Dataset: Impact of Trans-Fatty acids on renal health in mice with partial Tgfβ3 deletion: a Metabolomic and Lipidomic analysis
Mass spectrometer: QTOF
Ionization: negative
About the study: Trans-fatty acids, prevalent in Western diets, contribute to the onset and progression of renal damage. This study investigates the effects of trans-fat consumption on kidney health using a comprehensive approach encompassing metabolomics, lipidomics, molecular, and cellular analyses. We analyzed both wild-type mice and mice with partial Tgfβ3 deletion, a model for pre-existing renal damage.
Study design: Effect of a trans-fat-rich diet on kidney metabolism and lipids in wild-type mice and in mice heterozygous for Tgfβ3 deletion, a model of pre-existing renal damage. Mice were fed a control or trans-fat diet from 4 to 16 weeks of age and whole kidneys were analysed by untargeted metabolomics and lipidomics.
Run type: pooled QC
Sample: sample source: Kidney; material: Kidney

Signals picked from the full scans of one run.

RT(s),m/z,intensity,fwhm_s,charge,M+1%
1009,788.385,4.0e3,23,-,-
1012,794.569,1.4e4,17,1,49
1015,638.573,6.5e3,10,1,42
1015,904.616,4.5e3,28,1,56
1016,864.611,1.7e4,45,-,-
1017,897.631,4.1e3,29,1,57
1019,829.644,4.3e4,27,1,55
1019,865.615,9.0e3,47,1,32
1023,832.608,6.8e4,36,1,47
1023,900.593,5.7e3,41,1,53
1026,892.618,2.8e4,15,1,52
1027,264.965,3.9e3,415,-,-
1028,849.669,5.7e3,23,1,54
1032,1016.725,1.5e4,12,1,60
1034,828.656,5.4e3,13,-,-
1035,755.489,1.0e4,15,1,45
1035,729.490,4.3e3,15,1,43
1036,774.413,6.9e3,17,1,44
1036,764.385,5.0e3,18,1,44
1038,817.638,4.1e3,37,-,-
1039,855.660,3.7e4,38,1,52
1041,776.559,2.2e4,17,1,48
1043,888.624,2.6e4,16,1,53
1048,875.685,4.5e3,27,-,-
1052,763.504,6.6e3,13,1,55
1053,664.589,3.1e4,12,1,44
1053,876.623,3.8e3,16,1,50
1055,728.559,9.2e3,17,1,50
1056,373.954,4.6e3,49,1,28
1058,281.007,4.4e3,56,-,-
1061,858.622,5.8e3,45,-,-
1064,790.401,6.1e3,10,1,52
1065,781.504,1.1e4,18,1,45
1065,800.429,7.8e3,18,1,47
1065,755.505,4.7e3,16,1,49
1066,116.929,7.0e3,852,-,-
1066,779.575,4.8e3,21,-,-
1068,690.604,3.1e4,13,1,48
1069,810.455,5.8e3,19,1,50
1070,824.429,1.0e4,16,1,50
1070,779.503,9.3e3,14,1,44
1070,789.525,6.4e3,15,1,53
1071,805.505,1.5e4,14,1,46
1071,816.399,4.3e3,20,1,39
1072,834.458,8.8e3,14,1,45
1072,854.672,6.0e3,13,-,-
1073,843.659,6.8e3,29,1,59
1074,814.401,5.8e3,19,1,48
1076,906.634,2.8e4,17,1,54
1079,900.649,4.9e3,29,1,33
1080,874.698,3.8e3,13,-,-
1081,831.661,1.1e5,25,1,48
1083,899.646,9.6e3,26,-,-
1084,1018.740,5.3e3,14,1,66
1090,1050.150,3.9e3,170,-,-
1099,678.604,7.3e3,11,1,47
1102,890.639,1.3e4,16,1,57
1102,807.519,3.8e3,13,1,55
1106,666.604,3.6e4,11,1,45
1106,765.521,7.4e3,12,1,51
1108,309.963,7.4e3,467,-,-
1109,281.007,4.8e3,38,-,-
1117,532.020,4.0e3,290,-,-
1119,857.677,1.0e5,53,1,48
1121,856.686,1.1e4,12,-,-
1121,925.662,1.0e4,57,1,53
1125,783.515,4.1e3,13,1,37
1135,845.675,1.6e4,44,-,-
1136,281.006,5.1e3,8,-,-
1139,846.678,8.5e3,44,1,33
1140,781.508,7.6e3,13,1,55
1141,692.621,8.1e4,11,1,44
1141,791.537,1.4e4,13,1,57
1141,682.591,5.3e3,11,1,50
1141,709.610,5.2e3,13,1,48
1147,712.645,4.5e3,14,1,47
1149,680.620,8.8e3,12,1,51
1157,338.984,4.9e3,296,-,-
1162,383.982,2.2e4,290,1,27
1163,458.001,6.1e3,274,-,-
1164,355.029,4.7e3,236,-,-
1167,373.954,7.2e3,277,-,-
1181,859.692,7.9e4,38,1,49
1181,928.681,4.8e3,46,1,34
1185,927.677,8.6e3,44,-,-
1188,793.552,1.2e4,10,1,52
1188,711.625,5.0e3,10,1,40
1188,684.606,4.3e3,11,1,46
1189,694.636,6.9e4,10,1,44
1189,783.523,5.9e3,11,1,53
1354,194.989,4.6e3,92,-,-
1359,394.976,3.9e3,108,-,-
1361,381.981,7.9e3,133,-,-
1363,330.980,9.6e4,124,-,-
1363,544.966,1.5e4,116,1,14
1364,430.974,8.1e4,113,1,9
1364,280.983,7.4e4,135,1,6
1364,480.970,7.0e4,115,1,10
1364,530.967,6.1e4,104,1,11
1364,580.964,4.7e4,106,1,13
